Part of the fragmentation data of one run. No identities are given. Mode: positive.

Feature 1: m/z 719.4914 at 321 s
mz,intensity
133.102,3
147.117,5
149.131,5
163.150,5
177.128,3
183.120,3
243.213,4
261.189,4
337.256,10
339.272,6
355.270,14
357.278,100
358.285,20
359.280,5
373.271,10
374.276,4
375.288,14
376.298,5
410.299,4
410.330,6
716.296,3
716.457,5

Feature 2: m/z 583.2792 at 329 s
mz,intensity
99.083,4
105.069,3
119.082,5
121.101,5
147.119,6
174.073,4
177.110,4
201.162,5
261.183,3
283.201,3
284.170,4
401.225,14
461.255,11
462.243,4
463.224,6
464.236,5
521.271,8
523.252,14
580.261,4
581.297,96
581.448,4
583.271,100

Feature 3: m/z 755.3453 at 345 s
mz,intensity
95.085,8
177.112,6
185.131,10
237.172,7
253.193,9
313.213,7
453.267,9
455.238,7
469.303,7
513.291,9
573.310,13
574.309,7
575.292,8
633.323,11
635.304,14
693.347,11
694.353,8
695.329,25
752.981,6
753.367,70
753.492,17
755.347,100

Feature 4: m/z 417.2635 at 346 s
mz,intensity
83.086,59
90.093,57
97.102,49
111.025,44
119.085,61
123.117,100
135.118,89
137.093,41
149.093,52
178.165,51
217.186,51
229.200,48
235.206,49
237.218,79
239.156,41
239.236,64
282.218,64
285.161,54
297.207,39
315.221,41
338.291,61
415.197,41

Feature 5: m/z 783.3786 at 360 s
mz,intensity
146.055,7
178.123,7
211.152,10
481.295,8
541.316,14
601.343,10
603.338,8
604.308,9
608.391,8
661.356,9
662.361,7
663.338,8
720.377,7
721.376,22
722.373,16
723.349,32
724.346,8
779.426,9
780.390,17
780.506,9
781.396,72
783.377,100

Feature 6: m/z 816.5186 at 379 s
mz,intensity
89.059,4
133.088,7
159.116,2
170.096,2
171.065,3
200.106,3
247.210,4
261.222,2
271.151,2
375.201,2
441.292,2
463.257,2
551.305,2
552.307,2
729.403,5
730.410,2
812.574,4
813.466,3
813.514,3
813.559,2
814.472,2
816.517,100

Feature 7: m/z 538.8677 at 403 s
mz,intensity
89.060,100
90.063,18
91.078,21
127.150,31
133.085,72
177.113,72
183.208,27
188.102,21
210.118,34
233.130,23
254.141,32
276.162,21
307.266,24
321.759,21
325.276,19
439.253,29
439.752,28
527.872,30
530.351,70
530.855,78
537.341,27
538.870,63

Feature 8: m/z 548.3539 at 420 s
mz,intensity
85.101,8
89.059,12
105.072,5
113.136,7
117.090,8
127.037,5
131.073,5
133.089,5
177.112,12
230.088,5
232.129,10
241.253,5
377.167,5
439.252,8
537.363,15
537.866,10
538.377,7
545.404,12
545.876,16
546.388,9
546.484,5
548.352,100

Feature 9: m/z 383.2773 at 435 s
mz,intensity
79.051,8
81.074,9
95.083,6
100.120,9
111.121,7
133.101,6
149.129,10
177.163,7
193.192,8
252.158,6
257.244,6
271.063,7
287.265,6
321.209,6
325.242,7
327.230,8
338.319,7
349.241,9
363.322,8
381.226,5
381.285,7
383.275,100

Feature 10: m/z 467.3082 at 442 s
mz,intensity
89.058,29
111.115,6
115.074,6
124.080,5
132.077,5
133.086,31
151.146,6
155.097,11
161.115,6
175.089,6
177.108,6
188.100,14
210.123,7
221.133,23
239.145,6
283.263,10
298.173,6
351.200,18
456.324,6
461.348,6
464.827,6
467.311,100

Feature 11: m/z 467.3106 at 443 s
mz,intensity
89.060,18
99.081,9
102.067,9
109.102,9
117.085,10
119.082,6
135.067,7
153.171,6
155.098,11
166.088,7
175.139,9
177.110,9
188.104,6
221.142,11
293.223,8
351.207,15
396.380,6
427.307,8
449.348,6
449.388,7
456.298,12
467.310,100

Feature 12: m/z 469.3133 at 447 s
mz,intensity
85.029,6
100.083,5
131.072,7
139.144,4
146.062,6
177.111,9
189.088,7
239.155,5
245.200,7
319.683,4
349.316,4
351.184,5
357.264,6
368.318,4
408.262,4
430.207,5
447.195,4
453.401,6
466.314,6
466.376,5
467.297,5
469.314,100

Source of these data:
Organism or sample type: Homo sapiens
Instrument: maXis impact HD
Method: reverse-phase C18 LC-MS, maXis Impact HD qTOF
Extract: 90% ethanol-water
Material: stool (fecal swab)
Project: American Gut Phase 1 - Metabolomics
Accession: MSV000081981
